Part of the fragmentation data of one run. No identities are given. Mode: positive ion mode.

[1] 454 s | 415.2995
m/e;rel. int.
129.0619;24
163.0799;14
197.0261;15
242.2221;18
301.1622;20
301.2120;22
305.2525;19
371.1632;25
372.1640;21
373.1777;20
411.9244;19
413.2715;63
413.3221;100
413.4154;21

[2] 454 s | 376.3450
m/e;rel. int.
242.9191;87
284.9624;13
318.8673;53
323.1651;100
333.1638;67
360.8964;84
374.3167;42
374.3660;73

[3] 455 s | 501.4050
m/e;rel. int.
158.9682;34
211.0710;40
226.9483;100
301.2068;42
309.1813;32
362.9167;38
399.2859;64
411.2179;48
430.9180;34
437.2210;31
452.9524;36
458.1359;32
480.2975;28
499.3669;35

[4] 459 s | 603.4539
m/e;rel. int.
195.7713;38
226.9427;68
233.0784;82
338.3457;56
357.1608;47
362.9201;38
430.8927;52
507.0631;38
507.1482;42
514.1555;40
557.2888;60
569.3504;49
582.4385;36
601.4614;100

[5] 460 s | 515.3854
m/e;rel. int.
226.9487;76
247.0999;100
247.1280;59
304.2310;39
324.7540;53
327.1025;61
381.3323;46
382.3118;59
382.8448;34
481.8021;88
500.2824;73
512.2360;56
513.3824;59
513.4386;24

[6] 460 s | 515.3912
m/e;rel. int.
226.9502;100
235.1354;46
293.1620;52
294.9356;45
308.9113;57
419.3112;43
463.8103;49
465.2164;49
512.3299;47
513.2758;52
513.3659;47
513.4145;52
513.5327;42
513.6138;66

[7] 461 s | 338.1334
m/e;rel. int.
169.1341;58
206.0666;54
215.0684;76
268.2608;70
277.2051;66
296.1940;58
297.9733;58
321.3074;100
336.2515;74

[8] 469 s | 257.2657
m/e;rel. int.
88.9994;58
149.1338;100
169.0826;76
173.1545;91
201.1822;58
213.2494;24
225.9998;22
231.9380;100
235.0137;84
245.8914;80
247.2312;84
255.0768;84
255.1499;84

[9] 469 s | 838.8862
m/e;rel. int.
158.9630;52
226.9509;100
292.2435;47
294.9462;41
498.9070;63
566.8744;73
587.5620;52
634.8723;55
634.9091;40
668.0842;41
703.2323;48
770.8750;60
789.9631;44
836.0299;36

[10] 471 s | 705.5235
m/e;rel. int.
158.9643;61
164.9212;54
338.1044;54
362.9333;55
364.9236;47
430.9125;100
431.9174;46
437.8781;46
518.3495;59
673.0599;53
681.0822;49
702.0621;61
702.4205;54
702.4659;83

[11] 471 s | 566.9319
m/e;rel. int.
159.9678;31
284.8847;44
294.9380;38
362.9329;80
430.9153;100
431.9257;34
441.1348;55
465.2257;38
522.2832;39
523.1837;38
564.3428;44
565.2526;35
565.3195;29
565.3589;56

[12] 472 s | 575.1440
m/e;rel. int.
226.9460;56
260.7630;89
336.2530;86
355.1454;71
399.8983;58
413.3099;61
426.7537;76
438.7946;65
476.3910;61
509.2966;62
539.2889;80
540.3579;100
540.8420;61
573.3733;73

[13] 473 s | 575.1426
m/e;rel. int.
98.9354;87
110.1097;74
188.1057;100
226.9580;71
235.1299;82
244.9382;89
344.2401;84
406.4281;55
414.2770;68
437.1962;71
439.1697;60
487.3283;56
552.6552;82
572.5544;65

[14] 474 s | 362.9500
m/e;rel. int.
158.9678;43
226.9495;100
227.9660;28
317.1963;35
338.1413;31
360.3673;38
361.1607;29
361.3119;34

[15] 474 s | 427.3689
m/e;rel. int.
125.0576;35
143.0519;32
177.1136;38
215.0719;36
226.9502;100
259.1083;39
264.8776;41
311.3129;55
314.2170;32
345.1819;41
357.1424;64
362.9281;40
384.2024;41
404.3496;34

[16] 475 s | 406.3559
m/e;rel. int.
97.0784;39
101.8810;41
163.8272;46
184.8867;49
221.1668;46
236.1616;49
250.1763;44
251.1718;100
266.1705;42
284.2639;39
361.3254;56
378.2082;51
393.7643;55
404.3932;43

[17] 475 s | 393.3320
m/e;rel. int.
143.0042;62
149.0197;59
151.0247;76
166.0368;79
180.0025;64
191.9441;100
234.8247;53
268.1504;74
272.7560;55
311.1637;86
313.1598;71
319.2575;57
354.2834;65
390.3733;53

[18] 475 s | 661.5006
m/e;rel. int.
252.8833;39
329.2609;69
338.9095;45
382.2963;40
386.1874;42
403.3099;42
414.0660;55
524.6997;42
534.3710;61
562.9896;40
593.8127;42
600.3839;46
658.3707;100
659.4802;72

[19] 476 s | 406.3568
m/e;rel. int.
135.0011;77
150.0874;71
247.7755;63
266.1684;75
270.9716;58
272.9594;68
273.9561;58
333.0720;60
337.1099;57
342.1721;58
358.2024;57
358.3116;80
360.3171;100
404.3207;62

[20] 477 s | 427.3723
m/e;rel. int.
137.9615;70
163.0337;77
188.8726;57
226.9514;100
258.0363;65
292.3181;43
311.2932;47
323.3215;47
324.1912;52
357.1509;75
385.1752;68
386.2143;60
425.3241;73
425.3692;50

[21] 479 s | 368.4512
m/e;rel. int.
92.8971;70
100.0442;73
102.9154;82
204.7752;68
213.2143;80
268.2641;55
301.2164;57
303.1873;82
327.0482;71
327.2172;43
329.2388;79
366.1411;57
366.1781;100
366.2124;77

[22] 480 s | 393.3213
m/e;rel. int.
149.0195;74
163.1937;68
167.0839;83
190.9833;100
234.0356;83
242.0666;77
280.1670;74
284.2066;72
329.2388;68
345.9945;79
349.1985;60
391.1513;89
391.2182;91
391.2733;85

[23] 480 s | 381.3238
m/e;rel. int.
158.9628;62
211.9585;100
217.1238;60
228.9604;60
311.2544;63
315.1052;69
321.3199;68
325.8405;71
339.3447;65
340.2320;63
355.0882;58
379.1547;69
379.2526;77
379.3417;62

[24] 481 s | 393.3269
m/e;rel. int.
149.0237;100
161.8649;58
167.0372;73
185.0487;46
313.1733;62
325.3129;48
353.2839;39
359.1967;35
364.0040;6
391.1629;47
391.2107;87
391.2691;56
391.3989;56

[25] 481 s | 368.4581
m/e;rel. int.
98.9193;84
228.9875;70
231.8164;48
301.2025;62
302.2170;98
303.1837;80
327.1954;66
329.2547;100
366.1436;78

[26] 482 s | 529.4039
m/e;rel. int.
330.2430;56
353.2655;56
390.8368;53
442.8697;66
444.3904;36
459.2766;78
461.1670;71
485.1474;66
485.9582;100
496.3391;88
526.4274;68
527.2309;29
527.3862;64
527.4364;86

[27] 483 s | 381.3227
m/e;rel. int.
123.0259;68
147.9409;96
172.1194;53
174.9334;62
192.1863;85
234.1329;74
243.7312;56
314.9994;61
326.1925;53
338.3379;100
339.2532;69
340.1660;56
340.8671;54
379.6595;57

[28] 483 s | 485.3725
m/e;rel. int.
141.0862;63
216.9246;45
226.9574;52
309.2050;72
343.1514;50
359.2119;60
364.7938;67
419.1889;100
442.1455;47
442.1873;55
442.3003;60
443.3132;53
482.4128;62
483.3438;70

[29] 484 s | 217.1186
m/e;rel. int.
127.0761;11
170.0770;96
215.0888;100
215.1341;78

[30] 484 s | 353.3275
m/e;rel. int.
111.0590;50
125.0773;48
205.1168;57
216.9217;33
226.9424;23
239.2155;38
286.0672;35
295.2806;27
308.1601;49
331.2967;100
342.3744;35
349.9756;25
351.1385;35
351.3016;28

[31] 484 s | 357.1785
m/e;rel. int.
229.1622;84
245.2458;73
257.1519;87
278.8833;65
285.2736;52
331.3010;54
332.3063;62
341.3042;100
342.3008;68
343.3430;44
355.1970;41
355.2382;49
355.2757;81
355.3052;68

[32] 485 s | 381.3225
m/e;rel. int.
135.1165;59
147.0783;62
199.2313;67
226.9541;67
242.9180;60
268.0943;71
273.1858;57
283.8809;100
319.1499;72
323.1814;21
330.2857;78
338.3411;57
367.3393;47
379.2987;59

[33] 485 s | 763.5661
m/e;rel. int.
171.1003;79
216.9330;68
235.1323;91
260.0238;70
305.8560;64
367.3660;62
414.7734;58
488.8819;66
490.9247;62
494.8681;77
612.9039;100
630.0801;66
730.4797;94
761.0483;60

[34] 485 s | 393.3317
m/e;rel. int.
149.0217;82
150.0359;100
189.0856;65
216.9712;70
226.9601;53
279.1188;61
281.2629;95
331.1901;74
347.1863;79
348.0578;74
350.2729;49
375.2267;65
391.2439;53
391.3198;53

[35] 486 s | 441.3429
m/e;rel. int.
238.9108;74
244.0167;69
311.3173;47
329.2347;47
371.1536;100
372.1670;75
398.1287;50
428.6608;24
428.9615;29
429.0892;51
439.1465;69
439.3264;18
439.7434;68

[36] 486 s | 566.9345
m/e;rel. int.
158.9616;47
337.0984;36
362.9205;100
363.9446;39
393.3094;42
430.9177;100
459.4975;52
532.3484;43
532.3851;42
533.0692;43
552.2744;37
563.4150;38
563.8615;43
564.5938;39

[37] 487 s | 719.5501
m/e;rel. int.
184.0731;100
226.9497;90
251.1270;88
359.2793;83
362.9170;71
365.1506;81
429.2705;83
430.8813;88
485.4532;85
531.2017;88
612.3969;81
629.4713;79
649.9713;83
687.9337;81

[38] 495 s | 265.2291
m/e;rel. int.
194.1297;35
244.8691;18
263.1258;100

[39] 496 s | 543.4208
m/e;rel. int.
222.1411;43
226.9756;47
270.9783;54
371.6720;43
477.2979;45
507.4883;48
510.4859;42
510.8410;68
511.3447;41
523.9979;53
540.0134;42
540.8550;100
541.2620;76
541.3361;58

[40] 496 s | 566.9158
m/e;rel. int.
161.0335;30
226.9542;56
238.8774;33
294.9414;45
362.9266;99
430.9105;100
431.9046;30
498.9305;30
499.3616;36
529.3157;31
532.3565;29
533.7684;35
553.4540;30
563.3762;33

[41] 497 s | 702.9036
m/e;rel. int.
90.9777;26
158.9681;43
184.0734;24
216.0878;23
226.9503;39
277.1754;23
374.0417;21
430.6902;23
430.9081;100
431.9170;26
498.8974;26
566.9037;24
636.8799;21
672.4454;27

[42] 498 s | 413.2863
m/e;rel. int.
190.7717;73
273.0285;45
279.0263;57
288.9577;64
311.2968;45
343.1405;57
371.1562;66
372.1131;77
372.1676;61
375.1966;55
411.2614;68
411.3462;100
411.4874;66

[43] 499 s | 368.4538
m/e;rel. int.
163.0794;57
241.1793;69
252.8736;59
271.7023;59
287.2831;52
300.0508;100
301.2303;59
317.3551;70
325.1338;69
351.3540;83
355.0660;59
366.1504;74
366.2086;54
366.2543;87

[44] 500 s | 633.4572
m/e;rel. int.
156.9456;25
158.9667;28
226.9564;73
227.9655;32
264.2009;33
291.8388;25
362.9259;67
382.2997;37
399.2136;26
430.9095;100
430.9559;31
505.2860;44
532.3677;36
618.5266;27

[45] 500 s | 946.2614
m/e;rel. int.
107.9742;42
151.1980;45
226.9467;77
231.0055;45
298.9215;43
302.2246;43
357.1262;52
553.3835;42
715.2607;46
807.2232;47
841.8500;43
921.5691;43
943.1172;41
943.9865;100

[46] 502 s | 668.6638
m/e;rel. int.
143.0632;14
161.1164;15
217.0004;17
283.2624;100
311.2981;19
312.2899;15
359.2338;15
385.2368;18
430.9244;15
465.2112;17
626.7391;21
643.2036;20
654.4460;14
666.6038;19

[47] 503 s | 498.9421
m/e;rel. int.
116.0544;20
153.0058;21
158.9651;16
226.9520;100
264.2716;16
274.9640;16
275.9808;17
288.9133;15
294.9372;66
362.9256;33
384.1720;22
475.3869;15
497.2560;19
497.3308;21

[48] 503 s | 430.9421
m/e;rel. int.
158.9601;24
173.1750;29
226.9539;100
227.9491;29
301.1331;25
311.2962;26
320.1279;26
329.2383;24
356.9418;20
362.9267;23
371.1691;27
410.2852;25
411.2728;20
428.3643;19

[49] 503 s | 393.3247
m/e;rel. int.
98.9627;76
149.0217;67
156.0893;66
182.0868;59
253.1610;84
258.1125;48
309.7925;52
323.0027;91
325.2193;29
333.7325;100
339.3444;76
388.7391;34
391.1940;38
391.2255;62

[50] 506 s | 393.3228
m/e;rel. int.
148.9928;41
226.9545;67
228.2749;70
252.2824;78
258.8965;98
325.0190;46
331.1798;41
335.9350;39
353.2767;85
387.4309;100
389.3321;37
389.8032;44
391.2095;57
391.2693;69

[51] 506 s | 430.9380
m/e;rel. int.
207.8665;22
216.0877;22
226.1731;15
226.9535;100
227.9174;18
227.9534;32
292.9173;18
295.0962;27
362.9261;21
428.1386;14
428.3486;19
428.3872;15
429.3038;16
429.3536;15

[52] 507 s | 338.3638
m/e;rel. int.
135.0011;70
177.1661;75
181.1970;86
184.0516;61
184.2028;23
261.2508;65
270.9814;67
279.1889;75
299.1521;100
305.3140;61
321.3114;61
322.3279;23
326.1745;72
336.1864;39

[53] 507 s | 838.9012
m/e;rel. int.
119.0846;42
226.9538;100
262.8833;39
270.2125;39
329.2387;43
362.9309;70
430.9042;57
468.1468;37
500.9136;39
566.8896;81
634.8836;58
703.7958;37
775.0008;37
808.9708;37

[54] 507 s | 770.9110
m/e;rel. int.
226.9503;91
327.0301;42
362.9107;42
403.2733;34
430.9179;100
437.1866;35
498.8997;84
557.0156;35
566.8992;36
634.9033;32
635.1238;32
635.8759;32
745.8170;38
767.0201;36

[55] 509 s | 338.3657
m/e;rel. int.
114.0934;100
179.1812;53
214.2232;91
223.2123;77
273.1433;55
276.9633;100
303.3049;66
304.3103;72
312.0690;21
313.8001;87
321.3001;62
321.3464;70
322.3063;96
336.2483;74

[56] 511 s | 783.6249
m/e;rel. int.
158.9658;41
216.1988;42
226.9485;39
259.1270;44
330.8939;35
344.1286;43
361.1636;36
414.2598;40
490.9167;35
714.5433;43
718.5366;45
752.9897;43
780.5386;100
781.7174;41

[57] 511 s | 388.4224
m/e;rel. int.
296.3242;92
345.3104;100
362.7530;89
373.2073;71
386.2065;61

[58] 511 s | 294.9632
m/e;rel. int.
158.9689;87
186.9558;36
226.9522;100
235.1171;35
244.1102;5
279.2256;40
293.1416;30

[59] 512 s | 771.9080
m/e;rel. int.
226.9550;74
292.9135;31
386.0383;32
395.2334;28
430.9147;62
431.9272;30
445.4139;28
498.8987;100
566.8879;55
635.8660;34
684.8080;30
701.3022;29
745.4805;28
768.8503;31

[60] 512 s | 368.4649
m/e;rel. int.
147.0665;75
180.1677;75
193.0891;71
231.1236;66
252.8766;73
280.2302;70
296.8276;59
301.2139;79
323.0961;64
323.1462;68
329.2408;52
332.3354;55
366.1360;100
366.2923;54

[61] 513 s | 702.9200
m/e;rel. int.
158.9690;38
184.8863;29
226.9333;21
430.9170;100
430.9951;19
498.8968;41
566.8979;30
640.4228;21
659.2999;21
683.7512;23
699.5750;20
700.1381;23
700.5802;19
700.7645;26

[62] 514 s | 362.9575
m/e;rel. int.
158.9642;47
171.9289;6
226.9523;100
228.9484;33
229.0387;23
244.9624;59
292.1241;14
351.0630;65
360.3230;81
361.1522;50
361.2202;42
361.3322;43

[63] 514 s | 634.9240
m/e;rel. int.
158.9628;36
211.9267;23
226.9500;32
263.1168;26
362.9285;100
363.9282;28
430.9146;56
431.8836;20
439.8065;25
498.8958;44
598.4253;19
599.9005;23
633.3205;19
633.4227;28

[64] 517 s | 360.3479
m/e;rel. int.
90.9785;33
158.9635;100
226.9500;93
267.2745;44
275.1424;51
293.7343;37
305.8112;42
321.1041;42
322.8422;45
327.1595;29
337.0804;43
340.2797;22
341.3115;52
355.8757;28

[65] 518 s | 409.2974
m/e;rel. int.
135.0059;60
270.9682;48
313.2050;62
360.3172;35
368.2323;44
371.1642;100
393.2191;34
406.2144;84
406.2746;32
407.1932;64
407.2213;48
407.3136;47

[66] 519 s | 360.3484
m/e;rel. int.
82.9762;28
90.9765;25
158.9637;48
161.2024;23
195.0979;22
226.9484;100
226.9782;18
301.2022;27
331.2192;27
349.3802;35
358.1906;22
358.2245;27
358.2584;26
358.3073;26

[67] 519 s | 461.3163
m/e;rel. int.
173.7881;12
177.9451;15
226.9632;13
246.7180;9
389.2531;11
391.2806;9
393.2961;100
394.2997;23
394.3477;9
395.3080;13
418.8913;9
427.2166;12
459.2035;10
459.3262;15

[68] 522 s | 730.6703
m/e;rel. int.
184.8863;19
185.9615;23
365.1432;23
373.1724;21
393.2961;100
393.3394;23
394.3049;58
394.3359;19
488.8691;19
559.8637;22
587.1848;20
727.9826;20
728.4915;29
728.5527;20

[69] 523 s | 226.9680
m/e;rel. int.
90.9822;24
143.9640;45
158.9618;100
166.1261;25
179.0746;35
211.1165;34
225.0644;35

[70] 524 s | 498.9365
m/e;rel. int.
125.9550;11
205.0880;9
226.9524;100
227.9499;10
249.0006;10
294.9400;11
301.2089;13
316.9611;12
362.9235;18
364.9299;9
366.9046;10
430.9132;11
431.1804;10
496.3291;15

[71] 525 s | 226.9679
m/e;rel. int.
99.0656;25
107.1036;24
143.9567;10
145.9515;21
158.9647;100
167.1016;14
173.1095;23
182.8874;21
184.0729;33

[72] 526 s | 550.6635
m/e;rel. int.
158.9625;58
209.9734;45
274.1629;68
279.1419;42
282.0206;61
298.3493;100
299.3374;50
319.3275;46
465.2241;64
483.2686;54
498.9115;43
505.9200;50
518.8551;80
548.2615;49

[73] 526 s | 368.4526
m/e;rel. int.
101.0592;40
109.1034;26
135.0055;31
201.1252;14
203.0762;46
224.8375;39
230.0539;27
240.7588;49
245.7814;35
299.1997;40
301.2987;24
325.9728;38
366.1318;100
366.2763;41

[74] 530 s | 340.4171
m/e;rel. int.
142.1344;43
163.0815;37
164.1500;37
190.8618;41
212.2042;34
270.1006;23
301.2156;17
321.3208;17
322.3163;36
338.1083;62
338.2712;27
338.3439;100

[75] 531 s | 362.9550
m/e;rel. int.
112.9067;22
117.0635;18
158.9605;48
226.9503;100
227.2536;6
262.7505;3
294.9451;17
295.1330;11
319.9318;17
339.9415;7
359.2525;21
360.3240;17
360.3629;28

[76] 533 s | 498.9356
m/e;rel. int.
158.9601;24
173.1201;13
226.9506;100
228.9572;10
294.9506;11
362.9249;35
365.1126;11
430.9269;15
435.1839;9
456.8494;9
460.1288;12
495.3506;11
496.3250;10
496.8311;11

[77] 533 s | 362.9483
m/e;rel. int.
94.9984;19
96.0364;16
125.9864;12
158.9638;68
226.9499;100
226.9764;15
227.9621;36
295.0035;9
360.2036;16
360.3244;12
360.3622;10
361.2425;9
361.3309;19
361.3634;12

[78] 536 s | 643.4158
m/e;rel. int.
167.0941;58
226.9513;64
269.9541;59
283.2649;62
371.1612;88
437.1881;66
441.2007;63
474.9624;59
576.8852;93
584.9796;56
630.3854;64
640.4188;100
640.4574;97
640.5845;66

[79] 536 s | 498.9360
m/e;rel. int.
121.9669;15
137.1612;14
158.9552;14
172.1167;15
226.9514;100
226.9782;22
227.9562;14
297.9903;13
430.9090;26
454.9131;18
466.3193;18
473.2516;17
488.3855;17
497.3662;20

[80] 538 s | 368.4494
m/e;rel. int.
219.2124;62
231.0688;38
273.0806;21
273.7647;46
276.9034;38
300.8433;21
301.1400;60
301.2249;63
329.2383;100
347.2938;48
365.1354;73
366.1414;52

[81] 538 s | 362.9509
m/e;rel. int.
94.9499;13
156.9627;16
158.9678;57
226.9515;100
227.7459;9
227.9581;21
295.0889;13
303.1523;24
339.3004;30
360.3500;25
361.1555;19

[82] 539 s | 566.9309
m/e;rel. int.
84.9078;16
158.9653;39
201.0406;16
226.9503;100
294.9399;36
362.9269;100
363.0783;19
430.9165;98
498.8957;34
519.2814;19
528.2764;18
532.3575;19
539.0328;21
564.5938;22

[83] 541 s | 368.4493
m/e;rel. int.
111.0442;64
135.8249;45
222.8289;38
285.1088;78
301.1814;28
301.2056;38
310.2583;41
312.8844;44
329.1084;41
365.3292;50
366.1459;100
366.1851;45
366.2536;58
366.8515;53

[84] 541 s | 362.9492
m/e;rel. int.
158.9661;67
159.9689;13
205.1194;11
226.9529;100
252.8826;15
265.0740;15
294.9459;12
357.8179;12
360.3206;22
361.1649;21
361.2159;10
361.2462;15
361.3218;18
361.3632;11

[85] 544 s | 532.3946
m/e;rel. int.
158.9622;74
173.0210;76
226.9488;73
292.1891;92
430.9257;59
465.2426;68
473.3952;62
496.3394;64
501.2659;67
507.9367;100
512.6861;59
517.2811;97
530.3071;71
530.3759;68

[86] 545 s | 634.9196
m/e;rel. int.
124.0207;22
227.9594;17
294.9381;21
362.9232;86
430.9123;100
430.9901;22
498.8964;23
591.3232;22
598.3940;20
605.3890;17
615.4089;17
631.4341;27
631.8599;22
633.1054;29

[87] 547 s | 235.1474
m/e;rel. int.
135.0519;100
212.0134;24
233.0810;88

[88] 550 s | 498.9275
m/e;rel. int.
158.9634;13
226.9515;100
227.9523;8
294.9391;8
362.9222;42
430.9168;17
433.3148;8
455.1266;8
457.1265;11
457.2069;9
476.9889;8
497.1455;9
497.3033;12
497.3743;9

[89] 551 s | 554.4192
m/e;rel. int.
158.9683;37
205.1082;39
294.9354;35
311.2578;35
331.1469;50
352.8973;77
441.3059;36
464.2428;34
487.1994;34
530.3314;40
536.3812;55
551.2983;47
551.6284;67
552.6411;100

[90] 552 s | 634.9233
m/e;rel. int.
158.9637;29
216.9332;28
226.9523;40
264.1262;21
264.1973;27
311.2928;39
362.9260;91
363.9387;20
413.3166;21
430.9139;100
431.9096;20
614.0768;36
614.4218;31
632.4632;32

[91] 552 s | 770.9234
m/e;rel. int.
158.9653;72
226.9521;46
362.2072;29
393.8383;29
430.9136;100
439.1223;26
498.8982;83
566.8841;54
634.8748;34
682.4048;30
708.3989;26
708.4783;24
739.4692;24
767.8966;27

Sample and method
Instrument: maXis
Run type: blank
Method: maXis qTOF
Data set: ref Personal care products Shaving Cream Avene
Tags: Shaving cream
